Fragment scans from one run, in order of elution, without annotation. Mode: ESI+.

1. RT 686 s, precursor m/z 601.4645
601.4655 ... 999
599.2624 ... 496
571.2382 ... 15
498.2053 ... 22
483.1737 ... 16
345.2464 ... 17
281.0953 ... 15

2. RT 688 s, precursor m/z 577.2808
577.2828 ... 999
574.4781 ... 66
551.2837 ... 85
550.2913 ... 157
549.2906 ... 450
504.2546 ... 132
503.2450 ... 203
489.2221 ... 93
488.2224 ... 109
476.2237 ... 104
473.2017 ... 67
462.2414 ... 61
433.2451 ... 65
422.2451 ... 86
421.2379 ... 134
420.2274 ... 85
391.1865 ... 98
349.1412 ... 198

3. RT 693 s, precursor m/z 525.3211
525.3237 ... 999
523.5872 ... 23
523.2767 ... 19
522.5898 ... 13
522.2386 ... 15
488.4594 ... 13
473.3550 ... 13
445.7567 ... 14
439.3572 ... 14
408.3553 ... 19
359.0375 ... 12
348.1865 ... 14
322.2173 ... 13
295.1599 ... 18
289.1343 ... 14
181.0831 ... 22
139.0408 ... 14
137.0074 ... 12

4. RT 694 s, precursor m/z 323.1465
323.1486 ... 999
321.1624 ... 145
303.2125 ... 89
281.0750 ... 308
271.0987 ... 253
253.0845 ... 116
241.0492 ... 231
237.0937 ... 140
236.1666 ... 93
225.0561 ... 93
217.0459 ... 89
209.0822 ... 101
193.0494 ... 106
189.0597 ... 101
184.8863 ... 118
181.0618 ... 86
145.0288 ... 96
123.0403 ... 170

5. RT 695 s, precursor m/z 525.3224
525.3214 ... 999
523.6066 ... 22
523.2950 ... 17
522.5988 ... 18
522.2562 ... 13
516.0065 ... 13
510.6584 ... 13
481.3774 ... 40
464.2466 ... 14
445.3264 ... 13
411.1808 ... 12
261.2713 ... 14
259.0920 ... 12
250.2505 ... 14
223.0943 ... 12
207.0695 ... 13
123.0822 ... 21
90.9769 ... 12

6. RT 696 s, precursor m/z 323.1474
323.1456 ... 999
321.2387 ... 73
321.2027 ... 86
300.0900 ... 69
281.0762 ... 194
269.0865 ... 51
263.1655 ... 69
241.0528 ... 170
239.0683 ... 54
218.0217 ... 61
215.8803 ... 56
214.0642 ... 53
207.0809 ... 62
192.0936 ... 54
185.0544 ... 56
182.0725 ... 54
134.0601 ... 107
133.0460 ... 53

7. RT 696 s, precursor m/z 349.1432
349.1394 ... 999
347.3276 ... 79
347.1803 ... 70
325.3774 ... 98
322.1003 ... 84
285.2993 ... 70
257.2213 ... 82
233.1147 ... 65
226.8957 ... 68
204.0318 ... 107
191.0674 ... 70
179.1408 ... 191
172.9771 ... 75
161.0620 ... 89
134.9576 ... 91
133.9297 ... 70
109.0664 ... 91
85.1054 ... 103

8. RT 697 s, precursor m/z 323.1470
323.1430 ... 999
321.2389 ... 128
321.1646 ... 266
311.1345 ... 169
306.1111 ... 135
299.0937 ... 366
297.1136 ... 232
281.0812 ... 539
271.1601 ... 119
271.1028 ... 135
261.8916 ... 144
253.0756 ... 135
241.0479 ... 207
237.1122 ... 150
225.0948 ... 150
213.0524 ... 128
158.0997 ... 144
115.9679 ... 122

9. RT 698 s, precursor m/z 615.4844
615.4828 ... 999
613.4482 ... 245
613.3230 ... 224
612.4526 ... 142
460.2352 ... 147
433.1963 ... 98
427.3547 ... 111
317.1526 ... 108
285.1988 ... 106
253.0969 ... 111
221.1349 ... 103
214.9183 ... 98
209.0811 ... 142
184.9783 ... 134
184.8914 ... 108
171.0858 ... 121
123.0434 ... 188
83.0848 ... 111

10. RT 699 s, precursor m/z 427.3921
427.3931 ... 999
425.3674 ... 282
425.3426 ... 151
425.2152 ... 363
405.2185 ... 151
302.2904 ... 148
301.2882 ... 173
250.1123 ... 117
219.1074 ... 126
205.1967 ... 131
192.8759 ... 137
181.0867 ... 128
165.0865 ... 137
153.9780 ... 120
152.1539 ... 126
121.1018 ... 198
107.0879 ... 198
95.0854 ... 114

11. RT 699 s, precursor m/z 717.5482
717.5504 ... 999
715.5555 ... 63
697.5641 ... 73
697.5081 ... 59
592.4734 ... 68
590.4850 ... 109
589.4877 ... 207
562.3759 ... 58
516.4879 ... 62
470.1800 ... 55
461.3377 ... 55
360.2494 ... 56
262.2595 ... 128
261.2696 ... 59
184.0746 ... 60
170.9826 ... 55
147.1210 ... 68
127.1507 ... 59

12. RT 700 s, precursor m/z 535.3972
535.4023 ... 999
533.4498 ... 99
533.3999 ... 75
533.3021 ... 152
533.2634 ... 93
532.4360 ... 147
307.2620 ... 78
283.2850 ... 121
282.2779 ... 155
281.0802 ... 129
272.0675 ... 68
204.0413 ... 78
189.1288 ... 64
185.1320 ... 67
138.0327 ... 64
123.0427 ... 65
113.1384 ... 77
107.0847 ... 85

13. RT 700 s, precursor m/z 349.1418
349.1391 ... 999
347.1569 ... 82
332.2642 ... 65
314.1407 ... 65
293.1445 ... 93
285.0698 ... 113
265.2361 ... 73
261.2608 ... 76
235.1323 ... 141
220.8642 ... 104
217.9582 ... 76
207.0560 ... 76
193.1189 ... 65
185.0813 ... 79
179.1439 ... 169
177.0044 ... 62
176.1045 ... 87
175.0425 ... 166

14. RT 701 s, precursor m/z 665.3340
665.3336 ... 999
663.4479 ... 91
663.3126 ... 96
662.5394 ... 78
647.6308 ... 83
619.2963 ... 312
587.2763 ... 131
561.2765 ... 80
560.2740 ... 297
559.2726 ... 561
549.2772 ... 135
503.2404 ... 209
488.2174 ... 117
485.2429 ... 89
476.2195 ... 88
458.2364 ... 74
298.3138 ... 80
264.2691 ... 94

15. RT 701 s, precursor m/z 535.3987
535.3975 ... 948
533.7915 ... 228
533.4219 ... 232
533.3766 ... 173
533.3129 ... 177
532.4445 ... 287
488.8555 ... 169
351.2347 ... 190
327.1661 ... 223
307.2235 ... 173
282.2794 ... 999
281.3064 ... 169
281.0792 ... 472
269.2288 ... 194
211.0885 ... 173
201.0533 ... 198
183.0514 ... 245
121.0635 ... 333

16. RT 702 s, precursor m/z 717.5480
717.5556 ... 999
715.5555 ... 126
589.5229 ... 148
501.3787 ... 115
459.3889 ... 104
446.3690 ... 120
441.1592 ... 109
418.3793 ... 106
385.2918 ... 112
307.1506 ... 104
282.2898 ... 199
263.2591 ... 174
255.1876 ... 109
243.7770 ... 109
184.0745 ... 232
166.0970 ... 106
119.0849 ... 182
79.0533 ... 101

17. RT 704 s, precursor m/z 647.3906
647.3917 ... 999
645.4694 ... 219
644.7365 ... 55
644.5914 ... 59
644.4631 ... 60
606.2202 ... 49
519.4055 ... 55
389.2210 ... 70
381.1663 ... 46
367.2675 ... 61
332.8506 ... 55
309.1291 ... 56
264.2638 ... 145
264.1968 ... 51
263.1649 ... 60
221.1182 ... 51
149.0953 ... 53
125.0604 ... 47

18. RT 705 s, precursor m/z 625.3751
625.3748 ... 999
623.4816 ... 15
623.4239 ... 21
623.3615 ... 97
623.0383 ... 24
622.3030 ... 45
622.0262 ... 83
550.2982 ... 18
541.2288 ... 12
540.0079 ... 13
393.9619 ... 12
311.2900 ... 19
212.9140 ... 20
137.0271 ... 15
123.0397 ... 25
121.1038 ... 11
120.0893 ... 32
119.0847 ... 42

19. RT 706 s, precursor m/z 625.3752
625.3753 ... 999
623.4746 ... 13
623.3562 ... 84
623.0247 ... 43
622.4846 ... 13
622.3062 ... 21
622.0303 ... 117
477.9879 ... 11
413.9749 ... 13
405.6567 ... 11
358.9977 ... 12
341.3551 ... 14
335.2650 ... 14
302.1434 ... 12
285.2872 ... 11
243.9407 ... 12
202.9203 ... 11
147.1217 ... 12

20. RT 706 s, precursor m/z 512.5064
512.5012 ... 999
504.9592 ... 52
391.2726 ... 88
363.2423 ... 47
311.1551 ... 61
303.1549 ... 47
284.2678 ... 68
283.2637 ... 267
274.2810 ... 58
258.2682 ... 60
256.2672 ... 341
256.1184 ... 67
253.1438 ... 55
251.0729 ... 63
216.9301 ... 56
200.0615 ... 45
181.0434 ... 74
111.0423 ... 56

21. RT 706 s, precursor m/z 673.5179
673.5212 ... 999
671.4894 ... 577
671.3376 ... 84
537.5098 ... 59
466.9916 ... 56
391.2442 ... 49
381.2509 ... 44
345.2341 ... 43
320.2700 ... 52
295.1657 ... 52
265.1920 ... 50
262.2570 ... 80
236.0975 ... 47
221.1229 ... 52
208.1106 ... 44
175.1297 ... 47
169.0189 ... 57
115.0725 ... 47

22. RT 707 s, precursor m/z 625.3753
625.3763 ... 999
623.4483 ... 13
623.3641 ... 33
623.3152 ... 19
623.0453 ... 32
622.5028 ... 15
622.3086 ... 20
622.0282 ... 148
609.4552 ... 16
371.1042 ... 13
349.2426 ... 17
313.2717 ... 14
309.9529 ... 13
275.2057 ... 17
274.9362 ... 16
227.9272 ... 13
210.0877 ... 16
123.0460 ... 18

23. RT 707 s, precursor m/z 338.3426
338.3445 ... 999
322.3131 ... 109
321.3158 ... 202
303.3016 ... 170
303.1812 ... 91
295.1754 ... 89
212.2113 ... 91
197.1906 ... 99
175.0064 ... 89
171.1216 ... 113
137.0637 ... 128
114.0868 ... 123
111.0954 ... 106
107.0866 ... 131
100.0832 ... 91
97.1021 ... 316
83.0847 ... 276
81.0673 ... 116

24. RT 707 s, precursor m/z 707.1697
707.1685 ... 999
705.5297 ... 34
705.3606 ... 38
704.7289 ... 34
703.5484 ... 61
653.1035 ... 40
452.3490 ... 36
451.3584 ... 49
431.0872 ... 36
375.0981 ... 32
373.1000 ... 58
372.1031 ... 38
357.0778 ... 79
355.0736 ... 49
301.0613 ... 59
300.0623 ... 48
225.0398 ... 38
109.1084 ... 34

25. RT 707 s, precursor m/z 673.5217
673.5267 ... 999
671.4954 ... 193
671.4251 ... 56
670.6528 ... 43
438.2807 ... 40
349.1297 ... 38
323.1392 ... 44
301.2928 ... 46
295.0914 ... 36
288.0094 ... 48
287.2870 ... 41
264.2633 ... 37
237.1251 ... 47
232.0978 ... 44
226.1969 ... 45
141.0944 ... 43
139.0735 ... 38
133.0818 ... 54

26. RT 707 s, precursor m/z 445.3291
445.3272 ... 999
443.2287 ... 214
431.0857 ... 106
420.1613 ... 134
400.3786 ... 100
399.2962 ... 128
381.3472 ... 100
378.2006 ... 128
359.0263 ... 163
334.1217 ... 123
277.1120 ... 103
268.0960 ... 103
207.1751 ... 140
179.0739 ... 397
153.1705 ... 117
139.0377 ... 111
138.0539 ... 114
123.0417 ... 108

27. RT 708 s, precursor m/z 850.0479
850.0580 ... 237
846.7615 ... 110
846.6701 ... 105
846.0569 ... 134
808.9999 ... 230
808.0063 ... 999
675.9933 ... 107
655.9845 ... 130
636.9117 ... 134
635.9590 ... 105
495.2961 ... 117
343.2234 ... 132
321.1663 ... 100
319.9420 ... 161
259.1130 ... 117
184.0686 ... 122
168.0740 ... 156
86.0967 ... 134

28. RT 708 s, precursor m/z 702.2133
445.1185 ... 746
429.0875 ... 514
372.1026 ... 494
371.1058 ... 999
359.0287 ... 586
356.0714 ... 220
355.0732 ... 958
341.0185 ... 250
300.0590 ... 214
299.0639 ... 735
297.0845 ... 265
285.0146 ... 529
281.1384 ... 229
281.0508 ... 470
267.0004 ... 297
225.0420 ... 229
223.0664 ... 690
149.0448 ... 422

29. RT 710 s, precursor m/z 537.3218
537.3250 ... 999
535.4131 ... 526
535.3096 ... 147
463.2525 ... 136
372.8553 ... 116
361.0996 ... 105
309.0971 ... 108
299.0863 ... 232
282.2835 ... 747
281.0817 ... 614
279.1570 ... 224
262.8558 ... 105
251.1068 ... 116
237.1060 ... 144
236.2423 ... 181
235.1182 ... 156
213.0051 ... 110
178.0557 ... 105

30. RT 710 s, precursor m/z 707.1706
707.1676 ... 999
705.4925 ... 228
703.6877 ... 143
703.5177 ... 178
625.6161 ... 185
584.7390 ... 146
472.4933 ... 161
447.3468 ... 275
403.1941 ... 164
385.1313 ... 146
375.2665 ... 175
328.3133 ... 442
309.1244 ... 207
296.2919 ... 235
284.1165 ... 150
267.0049 ... 303
264.2720 ... 221
169.0415 ... 139

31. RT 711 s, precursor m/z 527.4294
527.4264 ... 999
525.4092 ... 77
525.2722 ... 93
525.1971 ... 45
524.2766 ... 81
517.8215 ... 48
416.7280 ... 48
411.1018 ... 55
341.1557 ... 82
286.0321 ... 53
238.8474 ... 46
223.1001 ... 65
210.0812 ... 56
179.0992 ... 43
162.9018 ... 63
139.0593 ... 53
91.0528 ... 43
82.9477 ... 46

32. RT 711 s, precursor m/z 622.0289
622.0293 ... 999
619.4866 ... 128
619.4294 ... 130
618.4753 ... 176
593.2769 ... 130
561.2867 ... 221
460.2225 ... 185
459.2199 ... 134
455.9882 ... 89
393.9633 ... 121
392.1797 ... 87
390.3116 ... 106
362.9056 ... 87
311.9850 ... 125
309.2086 ... 89
229.9216 ... 91
210.0978 ... 117
163.1086 ... 89

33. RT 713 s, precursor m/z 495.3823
495.3829 ... 999
493.3606 ... 83
493.3237 ... 108
493.2812 ... 159
439.2452 ... 83
421.3658 ... 85
390.3302 ... 85
361.1924 ... 83
356.2950 ... 88
293.2085 ... 92
267.1454 ... 104
256.1687 ... 83
180.0819 ... 106
165.0476 ... 83
149.1321 ... 113
123.0417 ... 81
101.0107 ... 106
85.1012 ... 97

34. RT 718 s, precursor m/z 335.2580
335.2614 ... 999
333.3271 ... 174
333.1989 ... 347
326.1597 ... 225
325.6581 ... 178
321.3235 ... 235
303.3055 ... 272
303.1351 ... 206
299.7378 ... 174
255.0867 ... 174
205.1932 ... 178
164.9817 ... 183
133.1017 ... 197
125.0950 ... 178
124.0829 ... 164
97.0994 ... 164
83.0823 ... 239
81.0712 ... 258

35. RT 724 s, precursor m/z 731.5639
731.5627 ... 999
729.5566 ... 89
729.4965 ... 47
729.4446 ... 63
729.3195 ... 47
728.6973 ... 37
727.8094 ... 37
609.1313 ... 35
592.4743 ... 38
529.2532 ... 42
501.4532 ... 40
404.1895 ... 53
289.1916 ... 43
256.2643 ... 42
253.1417 ... 44
227.1334 ... 42
227.0239 ... 38
181.0089 ... 35

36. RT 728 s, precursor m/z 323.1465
323.1486 ... 999
321.2041 ... 60
321.1710 ... 82
294.0803 ... 50
293.0890 ... 52
284.2940 ... 70
282.0826 ... 64
281.0769 ... 277
261.8981 ... 56
232.0720 ... 50
229.0872 ... 70
211.0810 ... 68
209.0919 ... 62
209.0764 ... 64
191.0695 ... 55
138.0599 ... 72
99.0458 ... 50
83.0863 ... 54

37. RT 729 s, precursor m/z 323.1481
323.1473 ... 999
321.2000 ... 107
321.1653 ... 59
321.1272 ... 67
299.0825 ... 56
281.0768 ... 264
279.2211 ... 57
269.2296 ... 54
254.1553 ... 56
240.0969 ... 60
239.0725 ... 108
238.8772 ... 53
230.8651 ... 101
230.0503 ... 65
213.0575 ... 99
210.0864 ... 53
186.0703 ... 67
168.0531 ... 62

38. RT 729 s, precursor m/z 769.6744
769.6743 ... 999
767.5289 ... 106
767.4529 ... 90
766.0267 ... 131
377.2515 ... 88
281.8527 ... 98
247.0108 ... 113
229.0036 ... 291
214.9876 ... 103
213.0044 ... 105
198.0174 ... 116
196.9989 ... 88
196.9719 ... 186
195.0999 ... 113
194.9939 ... 330
180.9818 ... 253
179.0021 ... 706
164.9858 ... 290

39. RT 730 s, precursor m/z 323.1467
323.1505 ... 999
321.1694 ... 109
321.1360 ... 107
297.1116 ... 177
295.0821 ... 78
289.2299 ... 66
285.1173 ... 72
281.0837 ... 187
271.1013 ... 74
265.1057 ... 121
260.2745 ... 66
252.0668 ... 72
239.0703 ... 70
209.0762 ... 119
174.9387 ... 66
125.9936 ... 66
123.1172 ... 95
110.9959 ... 74

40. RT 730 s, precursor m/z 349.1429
349.1448 ... 999
309.1891 ... 68
304.0797 ... 61
293.1392 ... 127
291.1464 ... 92
275.2016 ... 63
213.0530 ... 75
212.9077 ... 64
195.0633 ... 75
185.0592 ... 53
180.0760 ... 103
176.0618 ... 61
151.0392 ... 92
149.0222 ... 99
144.0055 ... 66
132.9981 ... 74
100.0766 ... 55
97.1005 ... 59

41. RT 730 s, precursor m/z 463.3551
463.3618 ... 999
461.3376 ... 158
460.2417 ... 149
404.2787 ... 158
369.2209 ... 120
353.8208 ... 126
299.0510 ... 110
284.1059 ... 107
279.1154 ... 133
265.1127 ... 107
225.0659 ... 107
181.0919 ... 120
149.0452 ... 110
133.1004 ... 123
111.1144 ... 107
97.1024 ... 107
90.9754 ... 116
81.0691 ... 210

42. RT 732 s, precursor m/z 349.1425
349.1404 ... 999
347.2540 ... 105
347.1426 ... 132
306.9165 ... 54
293.1373 ... 93
291.1973 ... 81
290.1729 ... 51
281.1420 ... 56
250.1535 ... 46
249.1125 ... 61
237.0708 ... 54
223.0625 ... 54
213.0546 ... 51
193.0802 ... 66
149.9617 ... 90
135.0814 ... 58
121.0325 ... 73
91.0528 ... 64

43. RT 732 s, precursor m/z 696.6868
696.6872 ... 999
694.6875 ... 482
694.5524 ... 161
693.4941 ... 222
679.6805 ... 149
570.5027 ... 188
403.2114 ... 153
393.1859 ... 168
335.0606 ... 234
317.2062 ... 184
300.2926 ... 394
282.2858 ... 253
265.1877 ... 184
251.1282 ... 180
193.0826 ... 172
191.1087 ... 191
147.1168 ... 145
113.0564 ... 199

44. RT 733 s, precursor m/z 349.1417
349.1446 ... 999
347.2534 ... 69
347.1830 ... 97
317.3180 ... 52
291.1231 ... 64
289.2570 ... 63
281.2803 ... 58
249.1525 ... 58
249.1069 ... 53
233.1144 ... 75
229.7445 ... 58
209.0800 ... 63
199.0501 ... 72
180.0716 ... 72
157.1002 ... 53
134.0705 ... 50
123.0452 ... 71
95.0865 ... 52

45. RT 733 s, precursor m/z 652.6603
652.6625 ... 999
650.6497 ... 329
649.5002 ... 232
649.4371 ... 106
633.6364 ... 115
495.1790 ... 124
396.4169 ... 145
393.2611 ... 97
312.3298 ... 230
299.2336 ... 102
285.2913 ... 124
282.2803 ... 202
264.2690 ... 592
250.2516 ... 264
239.0850 ... 104
236.2399 ... 113
123.1143 ... 156
108.0558 ... 95

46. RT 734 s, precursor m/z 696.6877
696.6784 ... 999
694.6759 ... 339
694.4138 ... 173
693.6812 ... 162
693.5451 ... 266
571.4592 ... 194
533.8060 ... 207
432.2650 ... 145
301.2863 ... 156
300.2869 ... 315
282.2774 ... 377
265.2551 ... 145
264.2646 ... 342
201.1598 ... 162
184.0726 ... 145
99.1173 ... 142
99.0856 ... 197
95.0861 ... 173

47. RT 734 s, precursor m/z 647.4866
647.4795 ... 999
645.5144 ... 183
645.4729 ... 202
645.4160 ... 214
644.3352 ... 150
519.4121 ... 144
391.2493 ... 186
335.2191 ... 226
312.3315 ... 144
283.2864 ... 159
283.1276 ... 174
264.2605 ... 171
245.1183 ... 165
236.2368 ... 159
165.0894 ... 156
147.1229 ... 150
137.1311 ... 156
111.0491 ... 137

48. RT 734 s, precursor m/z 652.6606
652.6553 ... 999
650.6321 ... 247
650.4656 ... 182
649.4851 ... 312
632.6343 ... 223
427.1475 ... 130
325.2515 ... 127
319.1829 ... 136
312.3219 ... 136
284.3010 ... 235
282.2816 ... 306
266.2792 ... 247
265.1380 ... 142
264.2705 ... 223
236.2398 ... 216
185.1344 ... 139
161.1334 ... 192
99.0823 ... 139

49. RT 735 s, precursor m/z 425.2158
425.2104 ... 999
423.2355 ... 214
423.1965 ... 341
405.3544 ... 251
331.0629 ... 201
317.1732 ... 169
305.1383 ... 185
253.1063 ... 160
247.1709 ... 181
237.1411 ... 177
237.1066 ... 374
191.1089 ... 230
181.0848 ... 206
153.0858 ... 164
151.0709 ... 156
137.0578 ... 193
123.0421 ... 641
90.9789 ... 243

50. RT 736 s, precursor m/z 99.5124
98.0090 ... 333
97.0101 ... 685
91.0095 ... 115
89.8677 ... 80
89.0089 ... 172
88.0046 ... 999
78.9977 ... 321

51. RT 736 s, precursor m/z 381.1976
379.2171 ... 171
379.1875 ... 198
314.1493 ... 224
313.1439 ... 999
313.1075 ... 145
297.1257 ... 124
271.0995 ... 142
257.0845 ... 343
239.0657 ... 132
238.1192 ... 127
229.0952 ... 150
228.0748 ... 129
209.0793 ... 132
191.1140 ... 148
164.0827 ... 192
123.0794 ... 174
121.0606 ... 121
80.9472 ... 185

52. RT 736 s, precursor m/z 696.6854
696.6939 ... 999
694.7111 ... 451
694.6114 ... 161
694.5327 ... 247
693.4546 ... 226
680.4851 ... 168
677.5934 ... 197
676.6862 ... 229
417.2265 ... 175
350.9005 ... 175
328.3214 ... 244
311.3014 ... 179
310.3022 ... 229
300.2962 ... 369
282.2850 ... 208
238.2561 ... 150
232.0958 ... 161
231.8846 ... 161

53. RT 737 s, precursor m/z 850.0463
850.0513 ... 106
847.7667 ... 62
847.6492 ... 128
847.4661 ... 109
846.8046 ... 74
809.0008 ... 172
807.9977 ... 999
675.9908 ... 71
592.5896 ... 93
381.1814 ... 98
360.9445 ... 58
319.9333 ... 72
299.9236 ... 64
245.9347 ... 94
237.1112 ... 71
189.0874 ... 58
184.0716 ... 149
159.1224 ... 58

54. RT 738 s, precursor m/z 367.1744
367.1725 ... 999
365.1910 ... 158
365.1618 ... 155
309.1119 ... 115
291.1091 ... 152
277.2074 ... 127
237.1147 ... 177
209.0786 ... 140
205.1521 ... 127
198.0893 ... 127
194.2108 ... 115
193.0877 ... 124
165.0544 ... 118
157.0652 ... 118
137.0599 ... 310
121.0642 ... 168
98.1206 ... 109
80.9466 ... 124

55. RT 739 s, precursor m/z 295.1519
295.1521 ... 999
279.2356 ... 90
279.1620 ... 74
273.9820 ... 81
267.1794 ... 99
237.1122 ... 240
235.1463 ... 56
234.1313 ... 58
221.0334 ... 67
215.0745 ... 108
209.1144 ... 74
199.9965 ... 83
195.0980 ... 195
179.0667 ... 56
178.0853 ... 67
165.0934 ... 83
90.9761 ... 72
81.0724 ... 67

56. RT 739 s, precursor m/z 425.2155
425.2101 ... 999
423.3126 ... 225
423.2459 ... 292
423.2142 ... 197
369.1887 ... 215
348.2716 ... 151
312.8407 ... 158
295.1473 ... 218
285.2588 ... 162
278.1511 ... 148
237.1092 ... 478
219.1406 ... 155
195.1018 ... 338
181.0823 ... 310
167.1109 ... 155
163.0748 ... 204
123.0422 ... 401
111.1179 ... 222

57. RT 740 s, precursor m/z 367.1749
367.1707 ... 999
365.2770 ... 246
365.2316 ... 172
365.1942 ... 360
365.1146 ... 217
349.3447 ... 258
307.1811 ... 184
307.1515 ... 282
279.1494 ... 176
259.2114 ... 168
237.1112 ... 233
209.0869 ... 164
205.0773 ... 176
196.9676 ... 156
193.1208 ... 160
123.0384 ... 250
109.1025 ... 180
83.0085 ... 168

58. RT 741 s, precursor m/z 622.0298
622.0266 ... 999
620.4584 ... 98
619.4923 ... 243
619.3387 ... 195
562.3011 ... 85
558.0258 ... 133
540.0027 ... 138
498.4199 ... 126
497.4505 ... 218
485.8201 ... 92
429.2111 ... 90
407.2393 ... 85
311.2915 ... 119
283.1175 ... 124
269.9362 ... 89
269.1425 ... 92
227.9253 ... 128
197.1967 ... 89

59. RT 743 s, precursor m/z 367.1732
367.1733 ... 999
365.1920 ... 491
334.7043 ... 149
331.7291 ... 166
329.1660 ... 135
320.2571 ... 152
293.1124 ... 149
235.1367 ... 162
207.1269 ... 138
207.0651 ... 156
179.1196 ... 152
179.0699 ... 194
169.0061 ... 194
165.0529 ... 145
149.1299 ... 138
149.0576 ... 183
131.0253 ... 187
97.1001 ... 162

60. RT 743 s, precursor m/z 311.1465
311.1480 ... 999
309.2180 ... 307
309.1757 ... 267
309.1387 ... 902
293.2337 ... 184
252.1466 ... 206
237.1117 ... 430
231.0626 ... 153
202.9902 ... 145
200.8537 ... 145
197.0779 ... 206
179.1415 ... 153
153.0513 ... 149
151.0762 ... 149
141.0484 ... 162
135.1183 ... 153
127.9668 ... 149
84.0460 ... 202

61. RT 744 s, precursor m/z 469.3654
469.3680 ... 999
467.3846 ... 123
467.2679 ... 148
467.2327 ... 130
467.1719 ... 120
466.3746 ... 176
466.3389 ... 90
408.2555 ... 70
391.2647 ... 77
357.1527 ... 84
292.0514 ... 90
273.9701 ... 76
251.0915 ... 90
197.0802 ... 158
181.0815 ... 81
177.0887 ... 91
168.8910 ... 69
167.1418 ... 79

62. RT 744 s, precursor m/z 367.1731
367.1784 ... 999
365.1945 ... 631
365.1612 ... 509
365.1028 ... 236
356.8418 ... 200
307.1460 ... 336
279.1239 ... 213
240.9029 ... 218
239.0897 ... 232
238.1157 ... 177
237.1092 ... 354
215.1429 ... 173
193.0901 ... 173
181.0894 ... 304
179.0665 ... 164
177.0883 ... 232
137.0569 ... 313
123.0421 ... 495

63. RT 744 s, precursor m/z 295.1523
295.1506 ... 999
293.1367 ... 338
292.0211 ... 171
275.1210 ... 157
237.1072 ... 446
234.1040 ... 166
218.0898 ... 166
213.0541 ... 157
209.1015 ... 157
194.8880 ... 245
183.1174 ... 181
181.0847 ... 230
179.0994 ... 196
177.0925 ... 230
158.9556 ... 147
123.0420 ... 543
109.1018 ... 255
90.9768 ... 196

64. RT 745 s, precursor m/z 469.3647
469.3674 ... 999
467.2814 ... 80
467.2496 ... 109
467.2158 ... 155
466.3803 ... 90
413.4261 ... 73
257.0871 ... 77
253.1369 ... 60
251.1221 ... 72
247.2041 ... 60
239.1413 ... 60
239.0996 ... 84
237.1099 ... 109
195.1085 ... 63
123.1215 ... 75
115.0758 ... 58
113.0594 ... 75
97.1043 ... 60

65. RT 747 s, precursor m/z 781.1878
781.1886 ... 999
779.5673 ... 47
778.7491 ... 50
693.9952 ... 53
446.1155 ... 45
431.0948 ... 48
373.1001 ... 130
372.0974 ... 57
371.1017 ... 77
357.0704 ... 49
355.0696 ... 60
301.0595 ... 44
299.0629 ... 82
281.0486 ... 62
267.9990 ... 46
226.0468 ... 49
224.0673 ... 57
223.0659 ... 65

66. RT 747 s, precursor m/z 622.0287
622.0344 ... 999
620.4543 ... 79
561.2877 ... 146
558.0290 ... 77
540.0097 ... 184
507.2306 ... 79
460.2234 ... 93
311.2928 ... 108
311.1270 ... 77
293.1790 ... 88
269.9368 ... 90
228.1842 ... 82
227.9325 ... 88
223.1047 ... 74
163.0756 ... 76
125.9925 ... 115
123.0779 ... 91
123.0357 ... 85

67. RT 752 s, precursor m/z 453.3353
453.3304 ... 999
451.2469 ... 116
451.1956 ... 162
423.2140 ... 114
297.1014 ... 95
267.1176 ... 165
265.1057 ... 125
261.9793 ... 100
239.1476 ... 107
237.1089 ... 104
235.1276 ... 192
234.0692 ... 97
209.0829 ... 144
187.0366 ... 649
179.0625 ... 144
153.0535 ... 127
97.1023 ... 102
86.1058 ... 100

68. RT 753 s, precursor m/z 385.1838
385.1828 ... 999
383.2162 ... 258
383.1730 ... 320
309.1785 ... 217
295.1403 ... 180
265.1002 ... 166
255.1153 ... 146
253.1021 ... 170
221.0758 ... 150
219.1779 ... 156
198.0822 ... 150
197.0802 ... 292
173.1287 ... 139
155.0842 ... 139
137.0582 ... 173
124.0463 ... 224
121.0603 ... 139
107.0105 ... 177

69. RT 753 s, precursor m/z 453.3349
453.3318 ... 999
451.2761 ... 64
451.2436 ... 109
451.1981 ... 115
437.2606 ... 75
411.1077 ... 110
398.2936 ... 61
281.1404 ... 92
237.1131 ... 81
235.1317 ... 64
209.0891 ... 61
205.0393 ... 72
193.0839 ... 60
187.0383 ... 485
179.0697 ... 64
165.0901 ... 63
163.0706 ... 99
85.0995 ... 86

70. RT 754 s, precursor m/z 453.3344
453.3352 ... 999
451.3645 ... 41
451.3075 ... 34
451.2599 ... 49
451.1930 ... 41
412.1199 ... 37
393.1795 ... 39
325.1630 ... 34
273.2285 ... 32
253.1078 ... 37
209.0667 ... 58
197.1306 ... 34
193.0035 ... 47
188.0401 ... 128
187.0370 ... 594
180.0332 ... 40
123.0429 ... 82
121.1006 ... 34

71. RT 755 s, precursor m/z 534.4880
534.4927 ... 735
532.4109 ... 374
531.3766 ... 255
517.4865 ... 557
516.4792 ... 684
504.4739 ... 297
291.1229 ... 260
282.2794 ... 999
281.3018 ... 292
280.2656 ... 301
265.1035 ... 228
263.2572 ... 456
262.2545 ... 931
193.0722 ... 255
105.0008 ... 461
96.0803 ... 274
85.1016 ... 333
81.0271 ... 287

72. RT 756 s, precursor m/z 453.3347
453.3358 ... 999
188.0399 ... 58
187.0375 ... 572
123.0439 ... 22

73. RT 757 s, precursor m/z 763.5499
763.5427 ... 999
761.5932 ... 83
760.3963 ... 70
759.5952 ... 73
635.4631 ... 59
416.2812 ... 60
339.2927 ... 88
319.1906 ... 64
318.1815 ... 263
264.2666 ... 94
213.0057 ... 67
197.0785 ... 135
196.9777 ... 89
194.9982 ... 91
181.0852 ... 121
178.9994 ... 163
164.9846 ... 60
147.0449 ... 130

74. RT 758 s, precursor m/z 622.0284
622.0261 ... 999
619.7285 ... 64
619.5218 ... 100
619.4768 ... 89
619.4448 ... 105
619.2841 ... 133
618.4928 ... 65
540.0073 ... 123
460.2235 ... 71
341.3086 ... 64
331.9562 ... 69
311.2959 ... 87
279.1172 ... 67
254.2756 ... 59
226.9085 ... 65
211.0927 ... 153
164.0812 ... 65
123.0446 ... 103

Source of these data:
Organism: Citrus sinensis
Instrument: maXis 4G
Preparation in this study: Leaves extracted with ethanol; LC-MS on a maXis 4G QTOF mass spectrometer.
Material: leaf
Method: maXis 4G LC-MS
Extract: ethanol
Project: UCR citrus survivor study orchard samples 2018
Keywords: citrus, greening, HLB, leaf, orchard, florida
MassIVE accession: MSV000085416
